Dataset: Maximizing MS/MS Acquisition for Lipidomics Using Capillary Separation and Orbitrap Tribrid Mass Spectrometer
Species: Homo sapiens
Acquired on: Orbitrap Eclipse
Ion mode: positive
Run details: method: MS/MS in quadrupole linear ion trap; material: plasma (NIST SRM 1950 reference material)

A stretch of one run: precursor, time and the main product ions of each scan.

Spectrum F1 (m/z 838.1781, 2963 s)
'102.1281','100' '145.0851','13' '174.9200','7' '184.0940','30' '224.7990','11' '239.9671','8' '273.1360','7' '277.0981','7' '356.8760','10' '363.8851','14' '418.4100','11' '426.1631','11' '440.9720','10' '464.1480','7' '471.9631','7' '493.3460','9' '511.0781','7' '516.0010','10' '525.8920','9' '526.2380','10' '548.6921','9' '552.8181','20' '553.2230','18' '557.7650','7' '584.9220','18' '662.6901','8' '721.1340','12' '838.1860','7'

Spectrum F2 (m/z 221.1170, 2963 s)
'72.9641','38' '74.0000','22' '91.0141','100' '92.0190','46' '138.0610','4' '162.0480','5'

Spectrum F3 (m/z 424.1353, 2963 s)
'85.1101','6' '88.0581','6' '89.0731','14' '99.0060','100' '101.0731','5' '102.0121','11' '133.0690','11' '157.0490','8' '227.9311','6' '239.0900','7' '281.8281','4' '323.0940','5' '352.1360','5' '353.7450','26' '354.0780','11' '363.9171','9' '381.8011','12' '383.7371','5' '395.4720','4'

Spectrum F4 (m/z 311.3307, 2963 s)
'57.0060','7' '69.0270','6' '72.9491','16' '91.0300','24' '221.1241','77' '224.9691','45' '226.9670','4' '239.0901','100'

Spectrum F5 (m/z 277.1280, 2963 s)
'56.9650','72' '95.0270','7' '99.9731','7' '109.1450','16' '129.0610','7' '131.1090','15' '132.9561','21' '137.1201','21' '146.8980','9' '156.9660','54' '159.0570','24' '161.1130','22' '164.9721','18' '171.0130','11' '175.0571','24' '176.9911','18' '179.1910','13' '183.1260','14' '189.0170','17' '193.1341','9' '201.0831','9' '203.2071','16' '216.8780','8' '217.2190','16' '221.1150','81' '231.0940','14' '235.1270','100' '259.2950','8'

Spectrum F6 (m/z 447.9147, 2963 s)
'73.0051','38' '74.0530','21' '74.9320','24' '91.1010','36' '98.9361','94' '107.9290','9' '119.0380','10' '123.1381','13' '145.0941','9' '148.9821','17' '164.9860','12' '168.9431','10' '209.0300','100' '211.0760','65' '222.8320','10' '226.7640','9' '319.0431','25' '320.7780','69' '327.9640','24' '341.9270','13' '343.8091','23' '344.3720','10' '359.9740','22' '361.3290','19' '361.8511','79' '362.2520','48' '430.7580','10' '431.8440','13'

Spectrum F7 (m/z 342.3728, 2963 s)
'57.0080','100' '58.0510','18' '69.0380','22' '72.9690','20' '83.1100','32' '85.0520','58' '88.1131','28' '90.9430','31' '91.9571','32' '95.0440','13' '96.9530','13' '99.0500','98' '99.9860','40' '102.0741','60' '109.0181','23' '111.0301','15' '114.0711','17' '123.1281','15' '172.9520','18' '190.0420','15' '222.0351','22' '224.8851','12' '251.2241','16' '269.2460','17' '269.8780','12' '275.1601','13' '282.2110','14' '324.3690','22'

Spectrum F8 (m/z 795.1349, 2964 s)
'102.1171','100' '183.9150','5' '509.9921','13' '524.9510','8' '551.9141','18' '584.0621','5'

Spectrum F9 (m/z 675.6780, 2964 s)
'135.0860','16' '147.0860','8' '149.0890','6' '161.0480','13' '184.0480','38' '189.0271','8' '243.2270','6' '257.2511','7' '287.2450','5' '355.6510','23' '356.0370','9' '369.4171','100' '382.9110','8' '383.7371','55' '397.7461','5' '398.8090','17' '399.7780','19' '424.8110','7' '425.8460','74' '441.0090','9' '467.9500','64' '481.7790','6' '482.9691','17' '509.8860','52' '510.4380','5' '524.8950','33' '552.0621','83' '583.9901','11'

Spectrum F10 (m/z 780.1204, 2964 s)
'86.0181','8' '88.1080','100' '146.9061','19' '184.0920','93' '221.2261','7' '357.1451','9' '383.0081','8' '398.8280','7' '466.9171','28' '472.9441','9' '481.6841','7' '508.9660','21' '513.1321','10' '524.0031','20' '545.9971','6' '550.3060','13' '550.9190','78' '555.9451','9' '564.3240','7' '575.4291','20' '582.7740','15' '583.0780','33' '597.2520','8' '597.5820','29' '609.9200','12' '669.9970','8' '719.9660','13' '721.6030','35'

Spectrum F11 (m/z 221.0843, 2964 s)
'57.0541','6' '72.9891','22' '74.9330','10' '91.0611','19' '93.0971','11' '121.1470','5' '149.0290','100' '177.0341','5' '209.0970','6'

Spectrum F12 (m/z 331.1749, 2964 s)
'54.9221','7' '72.9130','7' '80.9880','9' '82.9570','5' '84.9350','4' '91.0060','7' '92.0220','8' '95.0560','7' '98.9421','100' '101.9170','4' '108.0320','11' '110.9591','5' '121.0920','7' '149.0220','8' '213.1420','5' '228.8840','6' '229.2110','9' '242.1070','6' '271.0670','20' '313.0830','5' '331.1740','52'

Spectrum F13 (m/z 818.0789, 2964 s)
'183.9850','41' '215.0221','12' '299.0721','15' '356.9850','17' '358.9561','23' '384.8231','58' '400.8541','12' '426.7560','44' '437.5230','11' '441.8070','24' '442.4990','10' '442.9790','24' '468.8300','52' '484.0301','11' '510.8670','46' '511.3021','9' '523.7990','11' '526.1230','21' '527.0280','10' '536.7970','15' '537.8570','29' '552.6570','14' '553.0630','100' '558.0320','13' '580.1771','15' '585.0530','53' '594.8721','11' '722.3571','10'

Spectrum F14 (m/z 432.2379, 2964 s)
'56.9371','4' '73.9670','7' '91.0410','7' '99.1220','7' '119.0650','100' '129.1501','6' '133.0030','7' '135.0760','37' '146.9351','5' '208.9421','7' '225.9791','5' '274.3410','5' '281.3420','5' '284.0321','7' '360.8990','8' '362.0570','18' '414.1201','13' '415.1671','6'

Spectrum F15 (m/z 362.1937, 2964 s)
'57.0541','49' '61.0740','40' '72.9690','60' '94.9571','32' '98.9391','97' '129.0201','62' '131.1090','36' '134.0011','46' '139.0861','57' '163.0590','36' '163.9990','33' '164.8941','49' '185.8160','42' '195.0620','30' '200.9370','40' '217.9880','31' '232.0700','52' '239.2961','58' '275.3120','34' '275.8930','28' '285.9220','32' '292.1350','30' '305.0140','48' '306.1080','32' '316.9020','28' '320.0840','68' '327.3330','25' '334.2450','100'

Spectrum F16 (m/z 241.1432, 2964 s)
'54.8951','50' '56.9381','89' '58.9900','20' '69.0320','100' '81.0770','45' '83.0591','91' '85.0380','28' '90.9640','30' '95.0720','34' '97.0890','71' '100.0810','41' '105.0460','53' '107.0520','51' '109.0370','68' '114.0311','29' '121.0241','35' '123.0471','28' '137.0381','27' '141.1120','24' '156.9810','65' '158.9001','30' '161.1540','20' '167.0830','23' '181.1270','44' '185.1020','47' '204.9740','20' '213.1490','60' '223.1030','93'

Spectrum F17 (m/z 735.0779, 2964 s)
'74.0231','24' '88.0920','51' '101.9771','100' '109.0841','9' '184.0561','29' '185.1690','11' '382.6600','33' '397.3611','10' '411.2241','9' '424.9280','23' '428.1990','11' '439.7870','14' '440.4821','17' '508.7730','17' '509.1240','26' '511.8640','42' '514.9720','13' '515.8840','12' '524.1470','16' '526.6060','9' '535.9170','13' '537.8741','12' '543.1671','10' '550.9900','60' '582.9171','20' '620.7490','10' '656.7681','12' '657.2330','16'

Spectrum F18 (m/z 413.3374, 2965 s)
'56.9980','37' '69.0341','11' '70.9690','32' '81.0590','11' '83.0520','7' '85.0550','25' '96.9521','7' '100.0650','7' '102.0841','100' '110.9540','32' '129.0470','34' '145.1391','6' '147.0041','14' '160.8630','7' '171.0110','7' '211.1261','8' '232.9990','8' '249.2451','17' '267.2261','13' '268.9561','15' '277.1230','7' '284.9270','10' '295.0231','14' '301.1610','8' '315.0240','6' '355.8840','10' '357.8190','24' '385.0301','7'

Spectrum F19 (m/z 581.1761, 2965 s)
'102.1061','24' '197.0970','56' '198.0571','38' '353.9700','25' '381.9470','54' '382.4601','25' '396.6920','24' '411.2271','20' '411.7601','22' '412.2040','64' '423.8780','100' '440.8351','14' '465.6520','16' '466.0260','44' '470.4720','14' '480.8340','37' '481.9501','13' '497.7870','18' '500.2941','15' '507.8010','39' '508.1490','18' '526.4810','13' '535.8931','18' '539.3531','13' '539.9330','14' '547.5700','15' '549.9351','25' '567.5290','13'

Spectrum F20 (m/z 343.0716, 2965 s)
'54.9610','15' '56.9870','16' '70.9500','12' '73.0100','100' '74.0950','15' '75.0080','20' '85.1071','17' '91.1111','74' '93.0200','18' '99.0390','14' '100.9760','15' '102.1411','50' '105.0550','83' '123.1511','11' '149.0800','15' '162.8320','20' '163.1540','90' '195.0001','12' '199.0121','11' '210.9971','38' '213.0091','12' '216.9961','9' '245.0390','9' '254.9720','87' '282.8160','19' '301.0410','18' '325.2991','25' '326.9980','55'

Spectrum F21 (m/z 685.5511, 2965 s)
'73.0270','10' '91.0900','11' '149.1671','5' '167.1241','7' '168.8520','5' '222.0451','7' '225.0560','5' '238.7590','7' '239.1930','10' '254.1780','7' '286.0811','6' '298.9190','5' '300.0960','12' '325.8951','4' '355.2080','6' '358.4000','6' '359.0230','37' '359.6500','6' '359.9680','27' '379.4690','4' '429.9300','21' '430.4210','10' '484.2540','5' '526.8030','6' '554.2820','5' '570.2130','5' '570.5740','100'

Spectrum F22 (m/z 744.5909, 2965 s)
'86.0751','5' '184.0990','100' '427.8020','5' '428.9120','5' '454.6960','8' '455.6770','7' '456.0040','8' '469.3250','7' '497.9271','8' '511.9171','5' '513.1180','15' '538.9091','5' '539.8671','28' '555.8221','7' '578.7111','5' '603.5521','37' '621.7810','14' '622.1220','12' '702.8561','4'

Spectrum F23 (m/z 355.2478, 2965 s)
'56.9031','15' '72.9871','50' '91.0670','61' '121.1080','4' '249.1720','15' '267.0551','5' '269.0100','16' '277.0120','5' '285.0380','100'

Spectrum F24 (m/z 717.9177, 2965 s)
'184.1340','22' '358.7541','25' '384.7161','38' '387.0901','18' '400.8550','49' '428.0320','29' '428.7570','65' '443.7560','32' '470.8521','94' '480.1441','20' '484.7960','28' '485.7060','21' '486.0611','18' '495.6760','26' '496.0981','22' '510.8990','27' '511.8490','28' '513.0190','77' '516.5991','22' '517.0400','27' '517.8420','26' '523.8940','100' '537.8130','35' '538.8370','33' '565.8691','42' '566.8200','20' '580.9650','18' '608.0740','44'

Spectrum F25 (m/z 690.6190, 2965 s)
'82.9560','4' '111.0660','5' '123.0740','11' '149.1890','5' '161.1471','24' '184.0401','24' '203.0480','4' '229.1940','4' '247.2560','5' '259.3050','6' '369.3410','100' '526.6990','7' '548.8831','12' '553.7690','4' '598.2111','5'

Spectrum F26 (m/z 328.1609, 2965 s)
'57.0791','10' '73.0270','9' '83.0440','4' '98.9390','21' '148.9040','6' '221.0200','72' '225.0491','35' '227.0341','6' '229.2030','5' '233.8151','8' '239.1680','100' '241.9840','4'

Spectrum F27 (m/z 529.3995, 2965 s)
'71.0170','4' '86.0450','5' '88.1100','13' '89.0891','13' '103.0861','89' '104.0920','72' '184.0721','100' '190.0371','5' '272.1151','6' '378.8860','4' '410.7840','5' '411.1100','6' '511.3770','29' '511.7710','6'

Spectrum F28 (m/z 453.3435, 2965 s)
'84.9330','7' '88.1130','5' '95.0381','13' '100.0490','15' '102.1210','75' '104.9990','5' '123.0781','6' '161.0040','6' '170.9781','9' '181.8861','6' '209.0700','26' '209.8580','6' '210.2510','23' '226.1260','13' '301.2710','5' '308.3130','6' '326.2071','19' '334.3000','6' '336.2690','10' '355.3850','8' '369.3460','5' '393.3671','17' '411.2721','11' '412.8480','9' '417.3931','5' '417.7790','6' '434.9950','16' '435.3510','100'

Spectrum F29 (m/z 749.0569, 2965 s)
'88.0240','100' '414.5090','8' '456.7341','5' '459.7000','4' '516.6921','4' '541.8710','4' '543.6720','6' '579.8141','4' '603.3360','5' '625.8190','16' '648.0040','6' '663.1591','5'

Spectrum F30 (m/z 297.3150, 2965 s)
'54.9441','48' '56.9940','26' '58.9590','8' '68.9970','15' '71.0251','10' '72.9361','19' '73.9870','6' '75.0760','10' '79.0030','5' '81.1050','35' '85.0150','9' '90.9061','24' '91.8881','6' '92.9850','8' '99.1280','6' '104.9591','5' '111.1260','10' '125.1491','5' '134.9680','5' '149.1590','7' '167.0040','5' '224.9861','38' '226.0981','24' '227.0030','100' '227.8981','9' '228.9630','21' '281.0370','11' '282.9880','18'

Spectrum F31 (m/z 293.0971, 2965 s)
'56.9280','8' '59.0690','14' '68.8930','9' '82.9930','5' '101.0640','100' '120.9580','5' '123.0310','66' '135.0591','5' '148.9620','31' '159.1451','4' '173.0771','4' '196.8200','6' '197.1340','9' '237.2151','9' '247.2780','6' '257.1030','5'

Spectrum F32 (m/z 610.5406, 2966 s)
'72.9640','24' '91.1230','30' '102.0591','21' '121.1500','16' '148.9041','12' '165.0110','11' '166.9000','12' '221.1781','16' '239.0650','29' '269.0101','10' '284.7591','16' '299.0861','37' '311.3690','18' '312.9841','30' '337.4171','14' '354.9290','100' '355.3010','100' '372.9221','21' '415.0210','19' '418.7310','12' '419.4470','13' '469.1730','13' '493.5810','12' '529.2891','12' '532.2970','11' '557.2870','12' '575.5530','32' '592.3801','11'

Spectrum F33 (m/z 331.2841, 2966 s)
'57.0231','11' '69.0250','4' '71.0280','9' '72.8750','6' '81.0090','11' '83.0291','7' '85.0861','5' '91.0720','13' '92.0820','7' '95.0620','4' '99.0581','100' '107.9590','6' '109.0900','8' '117.1340','10' '147.1040','4' '229.0411','24' '271.0270','28' '313.1950','13'

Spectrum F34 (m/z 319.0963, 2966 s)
'54.8930','6' '67.0390','9' '71.0310','8' '95.1070','19' '99.0090','100' '113.0060','17' '113.9120','12' '120.9770','98' '141.0810','8' '149.0150','20' '161.1071','9' '170.9801','9' '177.1690','7' '187.2351','6' '221.0740','8' '224.7770','8' '225.1390','29' '226.9300','7' '233.0650','6' '234.8511','7' '240.9841','13' '263.0360','13' '273.0741','11' '277.1821','7' '283.2880','9' '302.3210','7' '308.7170','6' '309.1330','7'

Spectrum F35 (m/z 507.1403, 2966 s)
'88.0690','15' '89.0570','13' '102.1041','23' '123.0470','100' '123.9971','33' '125.0070','6' '225.8341','7' '236.9780','9' '302.0110','6' '324.9631','6' '353.8290','39' '354.1400','9' '356.9440','7' '368.0291','6' '376.1041','13' '380.1051','6' '381.4230','7' '381.9110','55' '395.7140','6' '410.9920','7' '412.3461','14' '421.6681','15' '423.5080','7' '423.8420','23' '424.4871','7' '448.1100','6' '479.4130','11' '481.8791','8'

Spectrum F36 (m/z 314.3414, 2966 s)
'56.9700','6' '79.0690','4' '81.0651','51' '90.9710','92' '92.0450','57' '99.0220','11' '148.9931','46' '149.9561','28' '153.0300','8' '225.1170','100' '226.0830','4'

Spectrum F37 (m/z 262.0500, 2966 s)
'56.9610','39' '70.9700','38' '88.0920','19' '98.9631','100' '114.9520','20' '127.8831','19' '132.1270','21' '135.1441','23' '141.0161','21' '148.8941','26' '155.9850','20' '158.9481','58' '160.0201','18' '164.1340','25' '167.1450','16' '168.9870','42' '172.0071','24' '172.8681','27' '173.7981','37' '177.7980','57' '178.1000','43' '188.1240','34' '204.1390','50' '215.9210','54' '219.8130','39' '230.2200','23' '233.8240','24' '244.9501','27'

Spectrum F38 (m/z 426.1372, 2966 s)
'56.9960','4' '89.0420','5' '101.0820','18' '228.9120','100' '270.9571','60' '288.9580','9' '348.9781','21' '356.0040','35' '356.6510','5' '357.6560','5' '369.7270','8' '383.9540','10' '384.2700','4'

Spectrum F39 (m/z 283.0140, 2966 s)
'54.9790','10' '88.0601','38' '142.0701','100'

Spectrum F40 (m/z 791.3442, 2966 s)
'81.0391','6' '88.1050','4' '121.1071','11' '142.1110','5' '184.0331','100' '314.2770','37' '315.3030','62' '315.7860','6' '421.1530','7' '424.2861','4' '535.4310','4' '600.9720','7' '608.6010','4' '733.4460','8' '757.7001','5' '775.3030','23' '775.7280','5'

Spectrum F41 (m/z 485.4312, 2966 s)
'58.9480','69' '86.0770','5' '89.1110','9' '101.0291','6' '102.0870','100' '202.0840','13' '254.9240','5' '284.7070','7' '285.1060','4' '315.1300','5' '357.8170','15' '358.2381','6' '366.4000','4' '374.0150','20' '378.2160','6' '379.1100','6' '384.9261','10' '401.4750','9' '401.8000','13' '442.6500','8' '443.8430','13' '454.8120','6' '466.8590','6' '467.2260','11' '468.1071','4'

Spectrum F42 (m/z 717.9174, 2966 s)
'184.1340','67' '373.8670','22' '387.7800','44' '396.8250','18' '400.8621','32' '427.8911','31' '428.4370','19' '429.7900','72' '443.7440','24' '444.7010','27' '468.7700','21' '471.7600','33' '477.1940','18' '485.6920','19' '486.2300','56' '496.0051','20' '496.7690','57' '499.9531','23' '510.9151','18' '511.7800','30' '514.0540','70' '517.9451','24' '524.8720','100' '536.8380','21' '538.7891','23' '581.9320','43' '608.7081','28' '639.2370','18'

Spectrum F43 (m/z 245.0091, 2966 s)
'55.0000','86' '56.0750','24' '57.0810','30' '69.0151','20' '73.0360','22' '83.0840','72' '84.0620','72' '86.9421','14' '95.0520','14' '97.0040','25' '99.0620','100' '109.0310','25' '110.9790','20' '118.9550','61' '121.0040','21' '123.0151','16' '133.0980','23' '143.0170','30' '144.9251','40' '147.0360','19' '149.0030','18' '158.8940','21' '161.0090','62' '162.9720','51' '173.2050','16' '189.1640','28' '217.1480','44' '219.0031','14'

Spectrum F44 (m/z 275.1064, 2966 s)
'44.9100','11' '56.9930','22' '69.0220','12' '71.0210','20' '84.9900','10' '95.0701','14' '105.0390','100' '107.0730','22' '109.1270','15' '111.0010','8' '113.1170','6' '121.0930','12' '123.0800','18' '135.1550','11' '144.9050','16' '147.0780','22' '149.0310','29' '158.9591','14' '160.9270','8' '163.1850','6' '175.0961','6' '190.9741','8' '197.0870','41' '201.1541','20' '214.9520','8' '217.2610','9' '233.1890','6' '257.1981','45'

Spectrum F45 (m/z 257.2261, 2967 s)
'56.9790','59' '68.9591','20' '70.9930','18' '80.8810','30' '97.1280','12' '103.0920','14' '105.0570','13' '107.0320','9' '108.1251','9' '109.0910','20' '121.0080','13' '133.0200','10' '135.0481','14' '141.1330','24' '142.0030','18' '147.0431','12' '154.9941','9' '159.0400','21' '161.1781','10' '173.1151','9' '183.0990','33' '184.9970','9' '187.1781','8' '198.9700','9' '201.1570','25' '211.1420','19' '229.0800','19' '257.2270','100'

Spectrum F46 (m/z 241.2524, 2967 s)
'54.9040','50' '56.8900','65' '58.9631','23' '68.9591','69' '71.0230','26' '73.0680','21' '81.0221','38' '82.9850','56' '85.0350','32' '95.1270','22' '98.9520','14' '99.9740','16' '102.0580','100' '104.9871','40' '109.1340','33' '111.1430','45' '112.9151','16' '114.0150','26' '121.0500','33' '149.0881','17' '156.9461','49' '158.9700','22' '185.1330','29' '187.1881','15' '195.1271','23' '199.0211','21' '213.0330','14' '222.9530','41'

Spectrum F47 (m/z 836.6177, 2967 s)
'83.0170','4' '86.1190','10' '124.9621','4' '184.0600','100' '185.1730','8' '552.9930','4' '564.4890','8' '592.7990','4' '654.5690','14' '694.9270','6' '778.7780','6' '785.1620','5'

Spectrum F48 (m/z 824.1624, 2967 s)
'85.8800','15' '101.9560','21' '110.9661','11' '137.0900','10' '183.9430','36' '353.0311','16' '376.2070','18' '378.9210','12' '414.8380','12' '429.7360','14' '468.9710','21' '474.1400','19' '510.8110','11' '524.8900','16' '525.8411','33' '550.6920','10' '552.8260','100' '553.2620','23' '557.8521','24' '577.6010','11' '582.9350','11' '585.0670','61' '592.5620','23' '665.3440','16' '706.5450','10' '745.9840','13' '765.3860','14' '806.3160','12'

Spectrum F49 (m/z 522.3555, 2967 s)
'104.0510','72' '125.0931','4' '144.9581','5' '149.0281','8' '168.1080','5' '184.0101','100' '223.1620','6' '342.8120','5' '358.9750','11' '374.6801','7' '392.4191','6' '397.0630','5' '417.8940','5' '489.1400','8' '504.4140','9' '504.9231','11'

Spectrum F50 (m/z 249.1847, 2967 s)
'44.9450','12' '56.9350','100' '58.0791','17' '59.0010','37' '78.9600','21' '81.0810','53' '99.1341','42' '101.0811','71' '104.8511','60' '106.0340','14' '117.8990','18' '119.1360','20' '119.9190','21' '127.0800','24' '129.9241','28' '149.1010','25' '158.0321','17' '162.0600','83' '162.9110','15' '164.1240','11' '166.1911','36' '189.8630','12' '194.1501','78' '204.1850','18' '206.0160','18' '215.2550','11' '231.7890','19' '232.1280','82'

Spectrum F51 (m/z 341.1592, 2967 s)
'54.9460','15' '56.9730','16' '71.0150','10' '73.0310','71' '81.0190','7' '83.0550','6' '85.0090','4' '91.0181','70' '95.0750','7' '99.0350','100' '325.0230','23'
